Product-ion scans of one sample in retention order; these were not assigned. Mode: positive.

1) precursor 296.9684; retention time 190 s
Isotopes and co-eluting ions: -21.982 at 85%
46.0702;4.4
59.9054;4.4
85.0277;4.4
89.0461;4.4
98.9804;8.9
110.8590;4.4
116.0137;4.4
123.0828;4.4
127.0765;4.4
136.0770;4.4
137.9837;4.4
138.9760;4.4
149.1406;8.9
152.1697;4.4
154.9386;22.2
156.9498;4.4
158.9014;4.4
172.9497;8.9
179.2117;4.4
194.9415;4.4
196.1403;4.4
196.9501;25.6
198.0106;4.4
206.0423;4.4
212.1550;4.4
212.8270;4.4
212.9295;4.4
214.9646;100.0
232.9751;8.9
236.1282;4.4
236.8977;4.4
237.9935;4.4
238.2060;8.9
240.0924;4.4
243.2143;4.4
281.0612;8.9

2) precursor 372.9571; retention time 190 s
45.0392;14.3
60.0610;14.3
77.0410;14.3
80.0488;14.3
80.9554;14.3
110.8619;14.3
111.0455;28.6
123.0579;28.6
136.0688;28.6
149.9690;14.3
172.9331;14.3
179.0123;14.3
194.7846;14.3
196.9619;14.3
205.9092;14.3
206.8217;14.3
208.1538;14.3
212.8044;14.3
214.9563;100.0
220.0341;14.3
224.9814;14.3
235.9490;14.3
253.9872;14.3
255.8496;14.3
256.9951;14.3
265.0965;28.6
269.0030;14.3
270.9149;28.6
271.9546;14.3
272.9056;14.3
274.2841;14.3
278.3395;14.3
278.7242;14.3
284.7227;14.3
288.9355;14.3
312.9399;42.8

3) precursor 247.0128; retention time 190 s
57.0342;33.3
72.0474;33.3
136.0622;100.0
144.0733;33.3
146.0707;33.3
148.0101;33.3
153.0569;28.6
158.0469;28.6
159.0946;28.6
163.0972;28.6
163.9509;28.6
168.0830;28.6
171.9734;28.6
174.0753;28.6
176.0575;28.6
178.8826;28.6
183.8259;28.6
184.8525;28.6
185.0436;28.6
186.9026;33.3
187.0352;28.6
188.0765;28.6
188.2365;28.6
192.2197;28.6
198.0027;28.6
198.9888;28.6
199.1890;28.6
203.2118;28.6
204.1243;28.6
204.9021;28.6
205.0148;28.6
209.0266;28.6
216.2481;28.6
226.9229;28.6
227.1113;28.6
227.9381;28.6

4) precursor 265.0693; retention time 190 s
70.0350;5.4
82.0313;10.8
82.9810;5.4
98.9790;13.5
112.9940;5.4
122.0730;18.7
136.0655;100.0
148.0665;8.1
176.0631;5.4
177.0659;5.4
178.0771;10.8
196.9718;13.5
217.0901;5.4
223.9918;13.5

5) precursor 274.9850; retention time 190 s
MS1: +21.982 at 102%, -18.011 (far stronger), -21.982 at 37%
46.0654;66.7
53.0529;33.3
56.0493;33.3
69.0704;33.3
76.0267;33.3
85.0303;100.0
86.0337;66.7
93.0677;33.3
97.0133;100.0
98.9763;100.0
102.0576;33.3
122.0606;33.3
132.0174;33.3
132.8860;33.3
135.0870;33.3
136.0622;66.7
144.0548;33.3
154.1332;33.3
156.9199;33.3
161.8451;33.3
166.0286;66.7
167.1060;28.6
169.0939;28.6
173.0773;33.3
177.0771;28.6
177.9009;28.6
181.9880;28.6
184.0909;33.3
192.9179;66.7
196.9521;33.3
198.0067;66.7
212.1223;66.7
214.9625;33.3
229.1363;33.3
250.9414;33.3
257.2723;33.3

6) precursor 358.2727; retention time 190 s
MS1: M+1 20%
60.0817;13.9
81.0693;6.9
85.0290;68.1
93.0690;3.5
95.0878;6.9
98.9777;13.9
107.0873;3.5
108.0654;3.5
118.1013;3.5
119.0931;3.5
121.0983;3.5
135.1196;3.5
137.1381;3.5
145.0568;10.4
154.9369;6.9
155.1451;6.9
161.1539;3.5
179.1477;6.9
194.9749;3.5
196.9540;3.5
197.1474;3.5
212.9726;3.5
214.9584;13.9
256.9726;100.0
258.9838;3.5
298.9319;3.5
312.9251;3.5
341.0924;6.9
358.2704;17.3

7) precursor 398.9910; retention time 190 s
47.9754;20.0
60.0828;20.0
85.0303;20.0
98.9790;20.0
158.1476;20.0
180.9770;40.0
214.9584;40.0
220.1217;20.0
229.1108;20.0
252.8016;17.1
253.9671;20.0
254.9108;17.1
256.9748;100.0
260.0048;17.1
265.8797;17.1
269.9951;17.1
270.9358;17.1
272.1632;17.1
272.9544;17.1
278.9377;20.0
284.0828;17.1
284.2652;17.1
285.9096;20.0
286.1069;17.1
286.8229;17.1
290.8354;17.1
295.7235;17.1
296.9380;40.0
309.9167;20.0
312.9201;20.0
333.3733;20.0
338.9855;20.0
340.9159;40.0
357.9646;20.0
358.2651;40.0
396.0096;20.0

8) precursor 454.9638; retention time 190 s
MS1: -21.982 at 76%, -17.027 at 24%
96.9289;50.0
214.9646;50.0
256.9793;50.0
296.9597;50.0
312.9325;100.0
315.1590;50.0
315.8655;42.8
316.1828;42.8
317.2457;42.8
318.1801;42.8
319.1535;42.8
322.9458;42.8
323.0594;42.8
323.7494;42.8
325.7781;42.8
328.8266;42.8
338.9363;50.0
341.6948;42.8
342.0066;42.8
342.2562;42.8
345.0412;42.8
348.3907;42.8
352.7826;42.8
352.9357;50.0
353.9423;42.8
354.3522;42.8
359.7270;42.8
360.2576;42.8
360.8314;42.8
362.3734;42.8
363.8891;42.8
372.9445;100.0
377.8293;50.0
396.3481;50.0
436.8210;50.0
441.6957;50.0

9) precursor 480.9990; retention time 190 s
157.8261;50.0
184.0813;100.0
199.0681;50.0
212.9870;100.0
256.9726;100.0
315.2139;42.8
318.8147;42.8
320.7045;42.8
327.6757;42.8
331.7331;42.8
332.0480;42.8
334.0023;42.8
338.9829;100.0
340.2960;42.8
341.0301;42.8
341.1858;42.8
341.7208;42.8
341.9807;42.8
342.8596;42.8
343.1147;42.8
351.9173;50.0
360.0256;42.8
360.9728;100.0
364.2458;42.8
364.7690;42.8
367.4446;42.8
369.4327;42.8
370.3544;42.8
376.2766;50.0
378.9638;100.0
392.9030;50.0
395.9369;50.0
412.9789;50.0
420.8731;50.0
447.8933;50.0
464.3738;50.0

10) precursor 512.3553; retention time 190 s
71.0856;50.0
74.8962;50.0
86.0820;50.0
104.1109;100.0
184.0756;100.0
296.2748;50.0
321.7473;42.8
322.8700;42.8
323.0039;42.8
326.1841;42.8
327.7927;42.8
329.1936;42.8
330.7637;42.8
331.1114;42.8
331.8943;42.8
332.3836;42.8
339.2624;42.8
339.7777;42.8
340.3116;42.8
342.9403;42.8
345.9267;42.8
347.9790;42.8
366.8279;42.8
372.8604;42.8
374.4604;42.8
374.8059;42.8
376.8329;50.0
378.9420;42.8
383.4474;42.8
384.1522;42.8
384.9321;42.8
385.7819;42.8
387.4564;42.8
410.8682;50.0
435.6938;50.0
494.1086;50.0

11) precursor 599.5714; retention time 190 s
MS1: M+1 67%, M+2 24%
118.8432;15.6
124.0154;15.6
266.9670;15.6
386.2071;13.3
390.1583;13.3
390.9165;13.3
394.4533;13.3
397.4400;13.3
398.9515;13.3
399.2660;13.3
402.6739;13.3
406.3598;13.3
407.8541;13.3
408.3652;13.3
409.9799;13.3
443.7686;13.3
445.0959;13.3
446.3302;13.3
446.5381;13.3
447.1411;13.3
452.2941;13.3
452.4047;13.3
455.3868;13.3
457.1159;13.3
459.3180;13.3
460.3969;13.3
461.8757;13.3
463.7956;13.3
468.8851;13.3
470.9049;15.6
512.3426;15.6
514.9034;15.6
558.7916;15.6
575.7247;15.6
584.4100;15.6
599.5747;100.0

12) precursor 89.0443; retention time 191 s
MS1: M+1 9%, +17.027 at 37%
41.0388;33.3
41.9368;28.6
44.0524;33.3
44.9807;33.3
45.9949;28.6
46.9973;33.3
49.0236;28.6
55.0563;66.7
56.0167;28.6
57.0544;28.6
58.0330;28.6
58.9423;28.6
61.0123;100.0
62.8994;28.6
70.0656;28.6
72.0451;66.7
78.0881;28.6
79.0511;28.6
86.0585;28.6

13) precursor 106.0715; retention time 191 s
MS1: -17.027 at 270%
41.0388;41.3
43.0342;3.0
44.9817;6.1
45.9873;9.1
46.9973;9.1
49.0118;6.1
57.0703;3.0
60.0763;3.0
61.0112;100.0
89.0461;9.1

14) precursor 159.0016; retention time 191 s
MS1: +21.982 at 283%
41.9668;4.1
44.9845;4.1
51.9410;4.1
54.0856;4.1
54.9875;19.0
56.9673;4.8
57.9934;4.1
60.0414;4.8
61.0101;4.8
62.0452;4.1
68.0000;4.1
70.0667;4.1
71.0560;4.8
71.9532;19.0
73.0866;4.1
75.9398;4.1
76.9325;9.5
81.0465;4.1
82.0555;4.8
83.0182;4.1
86.9696;4.1
89.0315;4.1
90.1262;4.1
91.0102;4.1
92.8779;4.1
94.1282;4.1
98.9790;100.0
100.0951;4.1
106.0514;4.1
108.0201;4.1
111.0559;4.8
114.0572;4.8
115.0575;4.8
116.9936;4.8
117.9288;4.1
130.0724;9.5

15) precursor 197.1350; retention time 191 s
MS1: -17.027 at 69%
40.0607;14.3
40.9057;14.3
42.9153;14.3
43.0545;14.3
51.0354;14.3
59.0308;16.7
70.0667;16.7
70.9601;16.7
76.9412;16.7
80.9542;16.7
82.0338;16.7
83.0489;16.7
93.0704;16.7
97.0797;100.0
98.9735;16.7
114.9475;16.7
124.0499;16.7
125.0521;14.3
126.0946;33.5
128.9401;14.3
134.0680;14.3
135.0657;14.3
136.0770;14.3
137.1019;14.3
138.0662;14.3
139.1367;14.3
139.8770;14.3
140.9312;14.3
142.9554;33.5
144.9586;14.3
147.0950;14.3
150.1016;14.3
150.9845;14.3
152.9352;16.7
179.9763;16.7
181.0696;16.7

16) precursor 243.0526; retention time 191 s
59.0610;100.0
95.0672;50.0
97.0631;50.0
98.9777;100.0
99.9827;50.0
100.9829;50.0
102.9754;50.0
111.0559;100.0
139.1235;50.0
142.0529;50.0
149.9863;42.8
151.0570;100.0
154.1647;42.8
155.0804;42.8
158.9705;42.8
161.0076;42.8
163.0577;42.8
166.8209;42.8
167.1332;42.8
168.9112;42.8
171.9236;42.8
172.1135;42.8
172.2241;42.8
180.1423;50.0
183.0588;42.8
184.2282;42.8
184.9499;42.8
186.1292;42.8
187.0602;42.8
188.0206;42.8
188.8714;42.8
192.8203;42.8
196.9895;42.8
197.1316;50.0
197.2381;42.8
226.0853;50.0

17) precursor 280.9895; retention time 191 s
40.9623;66.7
43.0111;28.6
59.0610;28.6
95.0535;33.3
98.9469;33.3
124.0796;33.3
136.0655;100.0
144.8707;33.3
149.0257;66.7
150.0396;33.3
151.0294;100.0
152.0761;33.3
167.0824;66.7
191.1437;28.6
191.9139;28.6
192.1885;28.6
192.8945;28.6
194.9200;28.6
196.9461;28.6
197.8445;28.6
198.9888;100.0
201.7919;28.6
202.0555;28.6
203.0656;28.6
205.1919;28.6
207.1230;28.6
208.9839;28.6
212.2124;28.6
214.2481;28.6
214.9749;28.6
217.0052;28.6
239.0222;33.3
246.1359;33.3
263.1939;66.7
263.7665;33.3
265.0370;33.3

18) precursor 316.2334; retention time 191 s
47.9326;33.3
69.8786;33.3
72.0844;100.0
82.8850;33.3
98.9749;33.3
109.1022;33.3
151.0328;33.3
158.9776;33.3
171.1561;66.7
172.9682;33.3
193.9538;33.3
196.9481;66.7
197.2164;33.3
202.9214;33.3
209.0509;28.6
209.1810;28.6
211.1450;28.6
212.0855;28.6
212.8557;28.6
214.1453;28.6
214.9646;66.7
216.1985;28.6
218.7560;28.6
219.0492;28.6
221.0464;28.6
221.7846;28.6
224.1201;28.6
227.0478;28.6
227.1579;28.6
233.7415;28.6
234.9614;28.6
235.8972;28.6
247.0186;33.3
248.8885;33.3
256.9748;33.3
273.8839;33.3

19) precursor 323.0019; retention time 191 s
59.0610;4.8
73.0830;9.6
98.9777;32.8
104.9932;9.6
144.0818;14.4
196.9205;4.8
198.9650;4.8
208.8742;4.1
210.8939;4.1
211.1634;4.1
218.2118;4.1
222.9120;4.1
223.1114;4.1
230.1309;4.1
234.8602;4.1
235.1122;4.1
235.9966;4.1
237.9805;4.1
239.7964;4.1
240.2623;4.1
240.9992;100.0
248.7334;4.1
249.1636;4.1
251.1040;4.1
252.0089;4.1
252.9960;4.1
255.7575;4.1
258.0799;4.1
259.0109;14.4
260.1295;4.1
260.9166;4.1
263.0001;4.1
265.0554;4.8
271.9268;4.1
288.0595;4.8
305.1724;4.8

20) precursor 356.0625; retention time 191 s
71.9151;10.5
80.0501;10.5
89.0434;42.1
95.0878;21.1
98.9804;21.1
106.0775;21.1
110.9552;10.5
168.9861;10.5
177.9890;10.5
196.9501;10.5
214.9584;10.5
220.1530;10.5
226.0895;10.5
226.2417;10.5
238.0607;9.0
238.3014;9.0
239.7724;9.0
240.9992;21.1
243.8438;9.0
245.1909;9.0
248.2393;9.0
252.9759;9.0
254.9445;10.5
255.1981;9.0
255.9395;9.0
256.1824;10.5
256.9726;100.0
257.1934;9.0
258.2131;9.0
260.1091;9.0
262.3009;9.0
274.9898;10.5
287.9092;21.1
314.9669;10.5
334.1821;10.5
342.9351;10.5

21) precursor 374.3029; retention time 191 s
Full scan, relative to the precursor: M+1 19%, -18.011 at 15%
52.9710;50.0
56.0114;50.0
66.9714;50.0
85.0303;100.0
98.9721;50.0
195.8747;50.0
208.0362;50.0
256.9748;100.0
258.7531;42.8
259.1670;42.8
259.3209;42.8
265.1377;42.8
266.0860;42.8
270.9265;42.8
271.9244;42.8
272.9892;42.8
274.9618;42.8
275.1693;42.8
277.1404;42.8
278.1004;42.8
280.1102;42.8
281.8157;42.8
283.8720;42.8
284.1444;42.8
285.7172;42.8
287.1229;42.8
290.1623;42.8
295.3611;42.8
295.8878;42.8
296.2336;50.0
297.0203;42.8
299.7708;42.8
301.1692;42.8
301.6742;42.8
303.3217;42.8
374.3000;50.0

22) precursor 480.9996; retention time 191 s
49.9459;50.0
143.9401;50.0
184.0680;50.0
226.0959;50.0
256.9680;100.0
263.1278;50.0
296.9549;50.0
317.0355;42.8
319.6835;42.8
322.9988;50.0
325.2659;42.8
328.7246;42.8
328.9183;42.8
331.3262;42.8
331.9481;42.8
333.3707;42.8
334.7321;42.8
335.9726;42.8
338.9803;50.0
361.7021;42.8
362.9380;42.8
363.0960;42.8
365.7494;42.8
366.7875;42.8
369.4246;42.8
370.8522;42.8
372.8332;42.8
373.8298;42.8
374.2157;42.8
375.0263;42.8
375.1678;42.8
395.9872;50.0
396.9778;50.0
413.0703;50.0
418.9263;50.0
467.4589;50.0

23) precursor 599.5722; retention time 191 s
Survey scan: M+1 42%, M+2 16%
72.0319;15.2
114.9460;15.2
276.6913;15.2
333.7404;15.2
382.7927;13.0
382.9742;13.0
386.8702;13.0
389.3925;13.0
389.8586;13.0
390.2971;13.0
395.9481;13.0
396.2977;13.0
396.9498;13.0
399.0049;13.0
399.7267;13.0
402.8855;13.0
403.1309;13.0
432.1808;15.2
432.8442;13.0
439.4214;13.0
442.3044;13.0
442.5438;13.0
443.4993;13.0
449.4204;13.0
450.4369;13.0
452.0461;13.0
453.9574;13.0
454.9880;13.0
456.1369;13.0
459.1132;13.0
459.8332;13.0
461.8727;13.0
477.3249;15.2
504.5629;15.2
519.9383;15.2
599.5781;100.0

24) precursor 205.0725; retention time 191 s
44.0515;33.3
56.0524;33.3
58.9973;33.3
68.0521;28.6
70.0243;28.6
74.0243;28.6
76.0402;66.7
85.0160;100.0
86.9958;33.3
100.9758;33.3
102.0391;100.0
126.9751;33.3
127.1573;28.6
133.8646;28.6
134.1070;28.6
140.9544;28.6
144.0142;28.6
145.0956;28.6
146.0316;28.6
152.9438;28.6
154.0529;28.6
156.1058;28.6
159.0643;28.6
161.8700;28.6
162.1383;33.3
164.8878;28.6
168.1886;28.6
168.7888;28.6
169.0116;28.6
169.9373;28.6
170.1096;28.6
170.8840;28.6
175.1541;33.3
175.9045;28.6
176.0909;28.6
190.8833;33.3

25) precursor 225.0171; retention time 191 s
44.0515;11.8
53.0058;11.8
55.0563;10.1
55.9578;10.1
56.9684;10.1
60.0555;11.8
70.0702;23.5
71.9532;11.8
72.0844;23.5
73.0301;11.8
83.0002;61.9
94.0681;11.8
96.0811;47.1
98.0987;23.5
99.0321;11.8
101.0097;100.0
101.9511;87.1
105.0349;35.3
111.0084;35.3
113.1060;11.8
124.0294;47.1
136.0523;11.8
143.0259;11.8
144.0986;10.1
145.0584;10.1
149.9019;10.1
150.9947;10.1
151.1986;10.1
155.8723;11.8
157.8737;10.1
158.8730;10.1
166.2115;11.8
180.0630;11.8
207.0461;11.8
207.1633;11.8
208.1861;23.5

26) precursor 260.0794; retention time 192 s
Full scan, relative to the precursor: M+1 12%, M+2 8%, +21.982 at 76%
54.9864;7.2
76.0230;7.2
98.9790;100.0
116.9875;4.8
140.0050;4.8
157.0484;9.6

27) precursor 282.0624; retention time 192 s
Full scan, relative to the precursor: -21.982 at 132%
98.9762;100.0
120.0828;8.4
136.0638;8.4
137.0706;8.4
178.9558;8.4
182.8458;7.2
183.2318;7.2
186.1425;7.2
186.9621;7.2
189.0104;7.2
191.0698;7.2
192.1027;7.2
192.2469;7.2
194.0242;7.2
196.0083;7.2
197.0091;8.4
197.1532;8.4
198.9827;7.2
199.9851;7.2
200.0904;7.2
202.0593;7.2
202.1992;7.2
204.1845;7.2
205.1395;7.2
208.1537;8.4
211.1347;7.2
213.1386;7.2
219.1427;7.2
219.9423;8.4
225.0172;8.4
239.7680;7.2
240.9969;42.1
241.8572;7.2
245.9439;7.2
251.2285;7.2
264.2025;16.8

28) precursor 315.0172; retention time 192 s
98.9832;40.8
137.0574;27.2
149.0891;13.6
159.0962;13.6
211.8889;11.7
212.2471;11.7
212.8843;11.7
213.2166;11.7
214.9603;13.6
217.9066;11.7
223.9601;11.7
225.0087;11.7
228.8044;11.7
229.1128;11.7
229.9282;13.6
230.1435;11.7
230.2779;11.7
231.1317;11.7
232.0214;11.7
232.9235;100.0
234.0186;11.7
234.7674;11.7
236.1648;11.7
237.0923;11.7
237.2200;11.7
241.0012;11.7
242.0671;11.7
250.9413;13.6
254.9489;13.6
256.9724;85.7
264.1065;11.7
264.9797;11.7
267.1736;11.7
282.2239;13.6
291.9436;27.2
296.9523;13.6

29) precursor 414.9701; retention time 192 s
60.0566;12.4
98.9776;31.1
132.0545;6.2
214.9583;6.2
256.9769;100.0
265.0758;6.2
269.1412;5.3
270.0111;5.3
274.9850;12.4
275.7756;5.3
280.1759;5.3
283.2187;5.3
289.0477;6.2
291.3412;5.3
292.6909;5.3
293.0131;5.3
293.2995;5.3
294.9867;5.3
296.9499;6.2
298.2834;5.3
298.8249;5.3
299.7196;5.3
300.8861;5.3
301.3031;5.3
303.3313;5.3
305.2287;6.2
306.9129;5.3
310.2111;5.3
311.7352;5.3
312.3186;5.3
312.9299;5.3
313.2382;5.3
313.9475;5.3
315.2412;5.3
318.8596;5.3
326.8797;6.2

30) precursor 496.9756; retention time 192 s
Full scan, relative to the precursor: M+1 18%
184.0698;14.7
185.0779;14.7
204.1845;14.7
214.9624;29.4
256.9769;73.4
324.7716;14.7
337.9717;14.7
338.9801;100.0
346.8891;12.6
348.9285;12.6
349.3618;12.6
352.8932;12.6
354.9025;12.6
355.2971;14.7
355.4190;12.6
356.7556;12.6
357.6773;12.6
360.2014;12.6
361.9907;12.6
366.2385;12.6
367.0996;12.6
367.2370;12.6
371.0009;12.6
371.9136;12.6
372.9877;12.6
374.8764;14.7
375.3092;12.6
378.8214;12.6
379.9656;12.6
383.1913;12.6
394.8970;14.7
410.8651;14.7
414.9688;44.1
427.5099;14.7
438.8351;14.7
479.3502;14.7

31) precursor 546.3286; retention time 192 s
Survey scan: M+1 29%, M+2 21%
113.0777;33.3
115.8774;33.3
171.1082;33.3
256.9679;33.3
340.1014;28.6
341.6635;28.6
343.6614;28.6
343.8203;28.6
344.0706;28.6
347.9264;28.6
351.9092;28.6
354.9767;28.6
356.8458;28.6
357.3823;28.6
358.8131;28.6
372.0790;33.3
378.1488;28.6
382.0367;28.6
383.3536;33.3
384.0226;28.6
386.9501;28.6
395.9758;28.6
399.9372;28.6
404.9839;28.6
411.1671;28.6
414.1619;28.6
414.9574;33.3
415.4384;28.6
417.7246;28.6
420.2964;28.6
422.3301;28.6
423.0756;28.6
528.2515;33.3
536.3055;33.3
544.6204;33.3
546.3305;100.0

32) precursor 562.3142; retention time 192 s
45.0363;50.0
86.0989;50.0
87.0482;50.0
89.0659;50.0
115.1087;50.0
157.0413;50.0
189.1089;50.0
287.1489;100.0
313.1885;50.0
314.0496;50.0
356.1665;50.0
358.7306;50.0
374.1910;50.0
374.8683;50.0
404.1133;42.8
404.9895;42.8
406.6939;42.8
409.1008;42.8
411.3181;42.8
415.0261;42.8
415.1378;42.8
415.7479;42.8
418.0406;42.8
419.1620;42.8
419.4210;42.8
419.9018;42.8
421.0055;42.8
421.9345;42.8
422.4081;42.8
424.0271;42.8
425.0464;42.8
426.5138;42.8
428.3966;42.8
429.1212;42.8
455.2426;50.0
546.3404;50.0

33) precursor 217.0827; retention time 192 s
41.0226;17.1
43.0176;17.1
45.0344;17.1
50.0473;17.1
51.9217;17.1
52.9475;17.1
54.9854;20.0
55.9620;17.1
58.0897;17.1
59.0502;17.1
69.0014;17.1
69.9550;17.1
74.9315;20.0
83.0552;20.0
98.9790;100.0
101.0139;20.0
111.0469;60.0
116.9343;40.0
119.0087;17.1
125.8800;17.1
126.9355;17.1
127.8301;17.1
128.1195;17.1
132.1643;17.1
133.1728;17.1
134.1346;17.1
141.1764;17.1
145.0906;17.1
148.1690;17.1
149.1457;17.1
155.0750;20.0
155.8057;17.1
156.9304;17.1
157.9126;17.1
159.1086;17.1
173.0901;20.0

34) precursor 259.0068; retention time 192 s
40.9605;14.4
43.0194;12.4
70.9364;12.4
98.9762;100.0
99.9840;28.9
114.9173;14.4
120.0535;14.4
140.0765;14.4
154.9368;28.9
155.1118;14.4
156.0215;14.4
161.0646;12.4
173.9194;12.4
174.1456;12.4
174.9143;12.4
176.9312;14.4
177.9870;12.4
178.8130;12.4
179.1495;12.4
181.1565;12.4
183.8239;12.4
193.1892;12.4
193.8617;12.4
195.1652;12.4
196.9539;12.4
198.0659;14.4
200.0944;12.4
201.0378;12.4
202.1493;12.4
203.0935;12.4
203.2517;12.4
219.1302;12.4
227.0519;12.4
229.1660;12.4
230.1179;12.4
232.2719;12.4

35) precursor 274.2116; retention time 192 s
60.0828;4.5
85.0303;100.0
144.1104;3.6

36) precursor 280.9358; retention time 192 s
57.0756;20.0
59.0523;20.0
60.0806;20.0
85.0303;100.0
98.9790;40.0
113.0971;20.0
117.0696;20.0
123.0610;20.0
136.0638;80.0
144.1019;20.0
149.0256;20.0
150.0361;40.0
151.0448;20.0
179.9498;20.0
180.9674;40.0
183.2280;17.1
186.0524;17.1
190.9397;17.1
192.9607;17.1
193.7737;17.1
194.9375;20.0
196.0339;17.1
196.9756;17.1
198.0263;17.1
198.9748;40.0
200.0885;17.1
201.9075;17.1
202.0573;20.0
202.8152;17.1
203.0614;17.1
205.1435;17.1
206.0886;17.1
212.9376;17.1
263.2029;40.0
264.0951;20.0
274.2677;20.0

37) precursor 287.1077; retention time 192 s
59.0480;100.0
107.0291;100.0
112.0548;100.0
113.0642;100.0
128.9560;100.0
157.0748;100.0
166.9333;100.0
186.0102;85.7
187.0390;85.7
190.9746;85.7
191.0873;85.7
192.0793;85.7
192.8124;85.7
193.8891;85.7
195.8234;85.7
196.0477;85.7
196.9460;85.7
197.9789;85.7
198.2123;85.7
198.9589;85.7
199.2147;85.7
200.0626;85.7
200.2157;85.7
203.1175;85.7
204.8376;85.7
205.1455;85.7
207.1350;85.7
207.9834;85.7
208.7847;85.7
210.0905;85.7
210.8877;85.7
211.9973;85.7
214.9603;100.0
216.9202;85.7
253.1389;100.0
263.1960;100.0

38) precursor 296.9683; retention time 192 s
45.0307;10.5
71.0500;10.5
98.9762;10.5
109.1506;10.5
112.9253;10.5
138.9693;10.5
151.0621;10.5
154.9350;31.4
193.1365;10.5
194.9355;9.0
195.9238;9.0
196.0989;9.0
196.9460;78.6
199.0342;9.0
202.8652;9.0
204.0780;9.0
207.1472;10.5
207.8618;9.0
208.8782;9.0
214.9603;100.0
219.0137;9.0
219.1593;41.9
219.8631;9.0
220.2655;9.0
220.9355;9.0
221.1800;9.0
223.9034;9.0
226.8317;9.0
232.9750;9.0
236.9127;10.5
252.2074;20.9
252.7545;9.0
254.1797;9.0
254.9421;9.0
256.7855;9.0
279.2123;10.5

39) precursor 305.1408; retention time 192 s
46.0683;100.0
78.0844;100.0
84.0482;100.0
98.0959;100.0
112.1217;100.0
134.9268;100.0
179.0592;100.0
204.9302;85.7
205.9797;85.7
208.9492;85.7
210.1475;85.7
212.8084;85.7
213.2494;85.7
214.0567;85.7
217.9252;85.7
218.9472;85.7
223.0672;85.7
224.0737;100.0
225.8359;85.7
231.0163;85.7
233.0500;85.7
241.0972;85.7
244.1114;85.7
244.9949;85.7
245.1577;85.7
245.7787;85.7
245.9263;85.7
247.2062;85.7
248.2326;85.7
249.1080;85.7
261.1412;85.7
265.1055;85.7
272.2558;85.7
273.2050;85.7
273.7698;85.7
277.7512;85.7

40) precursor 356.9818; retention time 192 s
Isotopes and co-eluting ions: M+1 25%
65.9573;50.0
85.0627;50.0
98.9776;50.0
194.1045;50.0
214.9542;50.0
230.8839;42.8
231.1061;42.8
232.1199;42.8
232.8827;42.8
233.1874;42.8
234.9591;42.8
237.1334;42.8
237.8264;42.8
238.8679;42.8
241.9665;42.8
243.9358;42.8
246.9897;42.8
251.1328;42.8
252.0043;50.0
254.9354;42.8
256.9724;100.0
257.3015;42.8
257.9827;50.0
261.7457;42.8
264.2893;42.8
266.1156;42.8
268.8485;42.8
270.8570;42.8
274.8289;42.8
274.9756;50.0
275.9833;50.0
279.1371;42.8
279.7621;42.8
279.9243;42.8
296.9547;50.0
330.0482;50.0

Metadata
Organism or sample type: Homo sapiens
Mass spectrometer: ABI Sciex 6600 TripleTOF
Sample: strain: MCF-7; material: breast cancer cells; genotype: wild type; chromatography: Reversed phase; ACQUITY UPLC BEH Amide (100 x 2.1mm,1.7um)
Dataset: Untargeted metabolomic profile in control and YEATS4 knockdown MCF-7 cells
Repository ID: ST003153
